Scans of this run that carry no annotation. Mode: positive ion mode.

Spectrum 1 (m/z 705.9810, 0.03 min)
| Product m/z | height |
| ---: | ---: |
| 705.981 | 3479 |
| 645.013 | 2062 |
| 644.012 | 10000 |
| 602.022 | 2979 |

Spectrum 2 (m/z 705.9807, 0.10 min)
| Product m/z | height |
| ---: | ---: |
| 705.985 | 1969 |
| 685.988 | 644 |
| 645.022 | 1160 |
| 644.010 | 10000 |
| 622.020 | 595 |
| 602.028 | 1069 |

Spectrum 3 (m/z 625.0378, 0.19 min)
| Product m/z | height |
| ---: | ---: |
| 623.032 | 1793 |
| 622.029 | 10000 |
| 558.017 | 385 |
| 540.006 | 1176 |
| 477.989 | 434 |
| 475.995 | 250 |
| 393.971 | 266 |

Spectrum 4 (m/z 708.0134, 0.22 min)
| Product m/z | height |
| ---: | ---: |
| 365.105 | 5396 |
| 301.067 | 8525 |
| 287.054 | 5903 |
| 285.093 | 10000 |
| 271.078 | 5723 |
| 235.057 | 3508 |
| 219.085 | 2820 |
| 219.027 | 3752 |
| 203.053 | 5015 |
| 112.895 | 2350 |

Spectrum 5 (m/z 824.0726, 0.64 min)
| Product m/z | height |
| ---: | ---: |
| 645.017 | 1177 |
| 644.011 | 5063 |
| 365.104 | 742 |
| 204.057 | 674 |
| 203.053 | 10000 |
| 201.077 | 543 |

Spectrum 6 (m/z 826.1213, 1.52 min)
| Product m/z | height |
| ---: | ---: |
| 644.012 | 381 |
| 624.035 | 230 |
| 623.029 | 1554 |
| 622.029 | 10000 |
| 205.097 | 1212 |
| 203.054 | 618 |
| 189.074 | 399 |
| 188.070 | 3523 |

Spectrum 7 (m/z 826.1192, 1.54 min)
| Product m/z | height |
| ---: | ---: |
| 644.010 | 481 |
| 623.033 | 1395 |
| 622.028 | 10000 |
| 540.012 | 202 |
| 249.062 | 276 |
| 206.102 | 262 |
| 205.097 | 1077 |
| 203.053 | 849 |
| 189.074 | 450 |
| 188.070 | 2637 |

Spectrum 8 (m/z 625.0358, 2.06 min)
| Product m/z | height |
| ---: | ---: |
| 623.032 | 1777 |
| 622.029 | 10000 |
| 558.017 | 421 |
| 540.006 | 1128 |
| 477.989 | 441 |
| 475.995 | 238 |
| 455.988 | 213 |
| 393.971 | 284 |

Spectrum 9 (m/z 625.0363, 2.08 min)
| Product m/z | height |
| ---: | ---: |
| 623.032 | 1796 |
| 622.029 | 10000 |
| 558.018 | 369 |
| 540.006 | 1212 |
| 477.990 | 442 |
| 475.994 | 250 |
| 455.987 | 239 |
| 393.970 | 263 |

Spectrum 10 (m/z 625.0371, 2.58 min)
| Product m/z | height |
| ---: | ---: |
| 623.032 | 1799 |
| 622.029 | 10000 |
| 558.018 | 384 |
| 540.007 | 1174 |
| 477.989 | 419 |
| 475.993 | 261 |
| 455.988 | 221 |
| 393.971 | 258 |

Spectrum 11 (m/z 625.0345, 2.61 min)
| Product m/z | height |
| ---: | ---: |
| 623.032 | 1725 |
| 622.029 | 10000 |
| 558.017 | 381 |
| 540.006 | 1119 |
| 477.989 | 400 |
| 475.993 | 243 |
| 455.988 | 226 |
| 393.972 | 261 |

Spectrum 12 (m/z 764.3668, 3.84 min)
| Product m/z | height |
| ---: | ---: |
| 711.339 | 3970 |
| 710.338 | 9136 |
| 693.313 | 3828 |
| 692.327 | 3298 |
| 579.241 | 6318 |
| 466.156 | 10000 |
| 448.147 | 3254 |
| 436.150 | 4036 |
| 352.114 | 7261 |
| 334.104 | 3210 |

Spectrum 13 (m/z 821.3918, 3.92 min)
| Product m/z | height |
| ---: | ---: |
| 767.358 | 1030 |
| 493.244 | 833 |
| 490.231 | 745 |
| 489.234 | 3259 |
| 315.154 | 1068 |
| 302.173 | 668 |
| 279.135 | 1637 |
| 251.138 | 706 |
| 245.114 | 10000 |
| 203.054 | 772 |

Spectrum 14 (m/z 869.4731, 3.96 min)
| Product m/z | height |
| ---: | ---: |
| 869.471 | 7290 |
| 737.418 | 4316 |
| 700.373 | 4404 |
| 699.367 | 10000 |
| 624.334 | 6885 |
| 567.312 | 2837 |
| 525.266 | 3428 |
| 454.230 | 7847 |
| 355.162 | 9697 |
| 226.119 | 5996 |

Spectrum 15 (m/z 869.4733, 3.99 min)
| Product m/z | height |
| ---: | ---: |
| 869.477 | 4927 |
| 737.421 | 3420 |
| 700.369 | 4534 |
| 699.367 | 9253 |
| 624.336 | 5791 |
| 596.335 | 2272 |
| 525.269 | 3555 |
| 454.231 | 5513 |
| 355.161 | 10000 |
| 226.119 | 5005 |

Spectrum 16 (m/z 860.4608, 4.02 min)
| Product m/z | height |
| ---: | ---: |
| 860.459 | 3630 |
| 842.452 | 3123 |
| 824.435 | 3196 |
| 807.436 | 3975 |
| 806.427 | 10000 |
| 777.424 | 2247 |
| 776.414 | 3027 |
| 693.341 | 1639 |
| 675.333 | 1571 |
| 576.267 | 1812 |

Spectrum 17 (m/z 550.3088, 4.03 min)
| Product m/z | height |
| ---: | ---: |
| 548.356 | 10000 |
| 402.294 | 1566 |
| 401.285 | 5186 |
| 395.029 | 1587 |
| 377.015 | 1732 |
| 359.007 | 1433 |
| 305.160 | 2625 |
| 201.125 | 2338 |
| 175.120 | 1545 |
| 86.097 | 1433 |

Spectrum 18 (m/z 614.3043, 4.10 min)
| Product m/z | height |
| ---: | ---: |
| 449.240 | 5441 |
| 419.193 | 6050 |
| 369.213 | 6465 |
| 334.103 | 10000 |
| 306.112 | 3071 |
| 304.090 | 5156 |
| 303.049 | 5193 |
| 220.062 | 3731 |
| 192.066 | 9856 |
| 86.097 | 6349 |

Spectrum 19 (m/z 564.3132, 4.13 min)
| Product m/z | height |
| ---: | ---: |
| 416.225 | 968 |
| 336.157 | 1050 |
| 291.173 | 1588 |
| 261.160 | 1111 |
| 230.141 | 1656 |
| 216.141 | 975 |
| 215.138 | 10000 |
| 212.128 | 1860 |
| 194.119 | 1295 |
| 148.060 | 968 |

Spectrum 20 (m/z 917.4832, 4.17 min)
| Product m/z | height |
| ---: | ---: |
| 917.483 | 2063 |
| 899.471 | 2046 |
| 864.454 | 2058 |
| 863.449 | 3843 |
| 732.356 | 1930 |
| 586.326 | 3142 |
| 585.324 | 10000 |
| 454.230 | 3857 |
| 355.161 | 4299 |
| 226.119 | 2151 |

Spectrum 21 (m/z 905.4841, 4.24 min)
| Product m/z | height |
| ---: | ---: |
| 905.483 | 10000 |
| 888.459 | 144 |
| 759.414 | 128 |
| 758.415 | 274 |
| 740.404 | 156 |
| 662.398 | 201 |
| 471.220 | 301 |
| 359.130 | 97 |
| 358.135 | 314 |
| 244.092 | 198 |

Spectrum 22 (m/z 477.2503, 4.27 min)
| Product m/z | height |
| ---: | ---: |
| 435.274 | 797 |
| 322.188 | 557 |
| 318.068 | 1256 |
| 317.066 | 10000 |
| 305.163 | 526 |
| 302.044 | 983 |
| 288.203 | 983 |
| 175.121 | 582 |
| 166.088 | 512 |
| 86.097 | 501 |

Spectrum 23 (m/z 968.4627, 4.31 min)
| Product m/z | height |
| ---: | ---: |
| 915.433 | 1385 |
| 914.427 | 1785 |
| 560.272 | 2983 |
| 490.239 | 1947 |
| 489.234 | 7959 |
| 426.203 | 2859 |
| 355.169 | 1383 |
| 327.171 | 1783 |
| 246.118 | 1387 |
| 245.114 | 10000 |

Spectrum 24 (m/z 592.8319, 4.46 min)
| Product m/z | height |
| ---: | ---: |
| 589.812 | 3020 |
| 311.197 | 9248 |
| 263.174 | 3660 |
| 261.123 | 2527 |
| 245.113 | 2905 |
| 234.132 | 2042 |
| 233.129 | 3354 |
| 216.124 | 5972 |
| 212.129 | 10000 |
| 198.115 | 3469 |

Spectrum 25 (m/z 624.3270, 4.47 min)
| Product m/z | height |
| ---: | ---: |
| 622.029 | 10000 |
| 558.016 | 391 |
| 540.006 | 1173 |
| 477.990 | 472 |
| 475.995 | 269 |
| 455.989 | 236 |
| 393.972 | 316 |
| 219.150 | 293 |
| 120.081 | 403 |

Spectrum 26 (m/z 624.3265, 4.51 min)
| Product m/z | height |
| ---: | ---: |
| 622.028 | 10000 |
| 558.017 | 386 |
| 540.006 | 1180 |
| 477.989 | 418 |
| 475.994 | 262 |
| 455.988 | 225 |
| 393.971 | 247 |

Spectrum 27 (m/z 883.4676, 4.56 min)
| Product m/z | height |
| ---: | ---: |
| 883.466 | 912 |
| 733.872 | 904 |
| 301.195 | 1443 |
| 300.192 | 5522 |
| 245.131 | 1030 |
| 244.129 | 10000 |
| 217.134 | 1498 |
| 201.123 | 5420 |
| 173.128 | 1736 |
| 147.076 | 916 |

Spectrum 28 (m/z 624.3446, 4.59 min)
| Product m/z | height |
| ---: | ---: |
| 622.029 | 10000 |
| 558.017 | 379 |
| 540.006 | 1241 |
| 477.990 | 444 |
| 475.993 | 255 |
| 455.987 | 238 |
| 393.971 | 235 |
| 201.124 | 305 |

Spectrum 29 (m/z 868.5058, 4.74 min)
| Product m/z | height |
| ---: | ---: |
| 868.505 | 10000 |

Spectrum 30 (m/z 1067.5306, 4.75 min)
| Product m/z | height |
| ---: | ---: |
| 1049.519 | 2131 |
| 1013.494 | 3313 |
| 736.374 | 3955 |
| 735.371 | 7935 |
| 523.255 | 2512 |
| 492.253 | 2496 |
| 491.250 | 10000 |
| 326.172 | 3220 |
| 279.134 | 2598 |
| 227.103 | 2517 |

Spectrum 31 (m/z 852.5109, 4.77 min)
| Product m/z | height |
| ---: | ---: |
| 852.511 | 10000 |

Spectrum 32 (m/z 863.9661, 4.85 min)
| Product m/z | height |
| ---: | ---: |
| 609.334 | 455 |
| 365.218 | 746 |
| 337.226 | 458 |
| 300.192 | 955 |
| 299.133 | 620 |
| 245.132 | 1287 |
| 244.130 | 10000 |
| 227.104 | 737 |
| 201.124 | 915 |
| 147.077 | 1429 |

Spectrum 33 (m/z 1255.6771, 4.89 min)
| Product m/z | height |
| ---: | ---: |
| 1255.677 | 10000 |
| 1059.546 | 2062 |
| 1058.543 | 4404 |
| 1057.539 | 8525 |
| 782.458 | 3025 |
| 781.462 | 7412 |
| 653.402 | 1367 |
| 584.327 | 2186 |
| 583.327 | 4878 |
| 475.223 | 2478 |

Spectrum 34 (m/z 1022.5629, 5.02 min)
| Product m/z | height |
| ---: | ---: |
| 996.046 | 7202 |
| 995.546 | 9839 |
| 995.045 | 10000 |
| 980.039 | 2942 |
| 529.192 | 8745 |
| 511.183 | 3452 |
| 499.183 | 5542 |
| 441.308 | 4946 |
| 400.151 | 4856 |
| 370.140 | 3821 |

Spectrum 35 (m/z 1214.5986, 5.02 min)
| Product m/z | height |
| ---: | ---: |
| 1160.566 | 1915 |
| 806.408 | 2050 |
| 736.375 | 4219 |
| 735.371 | 10000 |
| 670.323 | 2081 |
| 570.293 | 2191 |
| 492.254 | 1747 |
| 491.250 | 5693 |
| 426.204 | 1970 |
| 326.171 | 1708 |

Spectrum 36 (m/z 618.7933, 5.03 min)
| Product m/z | height |
| ---: | ---: |
| 558.018 | 3481 |
| 540.007 | 10000 |
| 477.990 | 4482 |
| 475.993 | 2433 |
| 455.990 | 2358 |
| 415.973 | 1527 |
| 413.977 | 1912 |
| 393.971 | 2180 |
| 331.953 | 1201 |
| 297.159 | 1111 |

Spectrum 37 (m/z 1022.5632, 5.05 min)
| Product m/z | height |
| ---: | ---: |
| 996.048 | 5645 |
| 995.544 | 10000 |
| 995.045 | 7363 |
| 980.545 | 3206 |
| 980.041 | 3438 |
| 529.194 | 6904 |
| 499.183 | 4297 |
| 441.307 | 4763 |
| 400.151 | 4441 |
| 370.140 | 4224 |

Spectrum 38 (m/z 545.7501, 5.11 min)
| Product m/z | height |
| ---: | ---: |
| 545.750 | 2983 |
| 472.214 | 2573 |
| 422.682 | 2747 |
| 413.677 | 4604 |
| 400.181 | 5371 |
| 399.678 | 10000 |
| 358.661 | 1802 |
| 358.160 | 3330 |
| 335.157 | 2076 |
| 120.081 | 4502 |

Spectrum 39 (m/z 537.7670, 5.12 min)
| Product m/z | height |
| ---: | ---: |
| 536.251 | 765 |
| 513.232 | 693 |
| 511.216 | 613 |
| 247.145 | 2119 |
| 227.103 | 1064 |
| 220.152 | 747 |
| 219.149 | 5264 |
| 166.087 | 858 |
| 121.085 | 1118 |
| 120.081 | 10000 |

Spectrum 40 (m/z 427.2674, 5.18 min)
| Product m/z | height |
| ---: | ---: |
| 427.269 | 10000 |
| 347.215 | 471 |
| 231.127 | 1148 |
| 176.114 | 568 |
| 129.102 | 713 |
| 110.069 | 846 |
| 93.044 | 459 |

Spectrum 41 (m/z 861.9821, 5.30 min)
| Product m/z | height |
| ---: | ---: |
| 861.977 | 10000 |
| 813.465 | 467 |
| 812.946 | 445 |
| 812.439 | 550 |
| 644.013 | 534 |
| 338.132 | 600 |

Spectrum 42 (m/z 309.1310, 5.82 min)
| Product m/z | height |
| ---: | ---: |
| 309.130 | 10000 |
| 237.104 | 608 |
| 231.123 | 1321 |
| 201.078 | 779 |
| 195.112 | 588 |
| 192.887 | 627 |
| 129.102 | 918 |
| 112.088 | 905 |
| 110.073 | 2074 |
| 70.066 | 733 |

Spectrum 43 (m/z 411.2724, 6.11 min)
| Product m/z | height |
| ---: | ---: |
| 411.273 | 10000 |
| 409.255 | 849 |
| 231.125 | 1168 |
| 192.099 | 523 |
| 179.122 | 523 |
| 115.088 | 632 |

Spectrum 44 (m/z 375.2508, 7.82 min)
| Product m/z | height |
| ---: | ---: |
| 375.250 | 10000 |
| 317.181 | 831 |
| 303.181 | 1149 |
| 285.174 | 1023 |
| 267.164 | 514 |
| 163.035 | 408 |
| 149.014 | 388 |
| 70.067 | 438 |

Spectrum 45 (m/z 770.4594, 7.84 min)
| Product m/z | height |
| ---: | ---: |
| 630.445 | 1102 |
| 629.440 | 2512 |
| 612.433 | 4170 |
| 611.431 | 8306 |
| 351.219 | 2249 |
| 335.259 | 1443 |
| 278.184 | 2186 |
| 277.180 | 10000 |
| 249.185 | 1499 |
| 137.060 | 1383 |

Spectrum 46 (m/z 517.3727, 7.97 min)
| Product m/z | height |
| ---: | ---: |
| 517.371 | 10000 |
| 184.073 | 1606 |

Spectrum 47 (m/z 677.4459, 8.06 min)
| Product m/z | height |
| ---: | ---: |
| 677.444 | 10000 |
| 674.449 | 636 |
| 537.414 | 615 |
| 491.387 | 509 |
| 351.242 | 519 |
| 241.146 | 461 |
| 184.074 | 1696 |

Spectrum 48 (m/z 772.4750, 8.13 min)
| Product m/z | height |
| ---: | ---: |
| 631.457 | 2078 |
| 614.450 | 3765 |
| 613.448 | 7163 |
| 351.218 | 1462 |
| 337.272 | 2104 |
| 278.183 | 1851 |
| 277.180 | 10000 |
| 249.186 | 1315 |
| 184.075 | 1204 |
| 137.059 | 1454 |

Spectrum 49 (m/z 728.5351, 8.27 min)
| Product m/z | height |
| ---: | ---: |
| 378.271 | 1511 |
| 377.267 | 10000 |
| 374.258 | 649 |
| 184.074 | 1176 |

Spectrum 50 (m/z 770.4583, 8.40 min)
| Product m/z | height |
| ---: | ---: |
| 770.460 | 7812 |
| 728.424 | 815 |
| 727.416 | 4102 |
| 647.450 | 2090 |
| 631.444 | 1017 |
| 630.441 | 5127 |
| 629.438 | 10000 |
| 611.432 | 866 |
| 437.191 | 1059 |
| 184.072 | 2207 |

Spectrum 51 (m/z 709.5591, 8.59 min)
| Product m/z | height |
| ---: | ---: |
| 381.288 | 281 |
| 380.285 | 2065 |
| 379.281 | 7876 |
| 355.273 | 253 |
| 354.269 | 1962 |
| 353.266 | 10000 |
| 184.074 | 226 |

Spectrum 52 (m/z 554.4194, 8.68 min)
| Product m/z | height |
| ---: | ---: |
| 377.276 | 1384 |
| 376.773 | 4329 |
| 376.273 | 10000 |
| 357.232 | 1036 |
| 339.222 | 4407 |
| 321.210 | 2368 |
| 244.151 | 3679 |
| 223.050 | 1100 |
| 207.132 | 1288 |
| 131.001 | 1268 |

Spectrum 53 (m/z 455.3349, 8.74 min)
| Product m/z | height |
| ---: | ---: |
| 455.333 | 10000 |
| 452.338 | 978 |
| 184.075 | 493 |

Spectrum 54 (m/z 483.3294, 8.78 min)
| Product m/z | height |
| ---: | ---: |
| 483.329 | 10000 |
| 481.808 | 523 |
| 481.310 | 2299 |
| 56.044 | 536 |

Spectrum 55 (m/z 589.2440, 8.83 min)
| Product m/z | height |
| ---: | ---: |
| 589.244 | 10000 |
| 587.551 | 854 |
| 533.255 | 400 |
| 532.253 | 347 |
| 531.242 | 433 |
| 530.230 | 1169 |
| 529.225 | 1536 |
| 486.238 | 433 |
| 485.238 | 1017 |
| 455.342 | 425 |

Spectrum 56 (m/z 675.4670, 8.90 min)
| Product m/z | height |
| ---: | ---: |
| 675.466 | 10000 |
| 673.441 | 362 |
| 672.933 | 325 |
| 672.432 | 611 |
| 576.503 | 369 |
| 575.503 | 711 |
| 539.434 | 184 |
| 313.273 | 177 |
| 184.074 | 381 |

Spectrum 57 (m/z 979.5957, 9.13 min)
| Product m/z | height |
| ---: | ---: |
| 979.596 | 10000 |
| 977.575 | 485 |
| 807.566 | 686 |
| 806.557 | 940 |
| 780.555 | 652 |
| 747.499 | 576 |
| 575.503 | 1213 |
| 308.297 | 644 |
| 307.284 | 697 |
| 306.278 | 1925 |

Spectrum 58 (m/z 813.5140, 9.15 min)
| Product m/z | height |
| ---: | ---: |
| 813.510 | 5327 |
| 757.446 | 280 |
| 633.452 | 340 |
| 629.484 | 218 |
| 535.287 | 380 |
| 520.296 | 221 |
| 519.293 | 338 |
| 185.078 | 437 |
| 184.074 | 10000 |
| 125.001 | 224 |

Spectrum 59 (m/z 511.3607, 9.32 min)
| Product m/z | height |
| ---: | ---: |
| 511.361 | 10000 |
| 445.252 | 815 |
| 373.235 | 851 |
| 311.294 | 483 |
| 284.268 | 647 |
| 283.266 | 4392 |
| 274.282 | 627 |
| 257.269 | 1477 |
| 256.265 | 4272 |
| 228.233 | 767 |

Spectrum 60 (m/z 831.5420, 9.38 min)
| Product m/z | height |
| ---: | ---: |
| 831.546 | 10000 |
| 829.044 | 460 |
| 760.488 | 650 |
| 576.508 | 1985 |
| 575.504 | 7686 |
| 389.245 | 878 |
| 337.274 | 750 |
| 313.272 | 546 |
| 185.077 | 429 |
| 184.073 | 4487 |

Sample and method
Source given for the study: food metagenome
Instrument: maXis
Preparation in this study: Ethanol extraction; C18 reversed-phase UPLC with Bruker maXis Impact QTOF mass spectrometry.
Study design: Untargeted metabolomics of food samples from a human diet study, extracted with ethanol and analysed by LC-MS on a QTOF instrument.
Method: C18 RP-UPLC, Bruker maXis Impact QTOF
Extract: ethanol
Material: food
Title: ONR - Human Diet - QTOF
MassIVE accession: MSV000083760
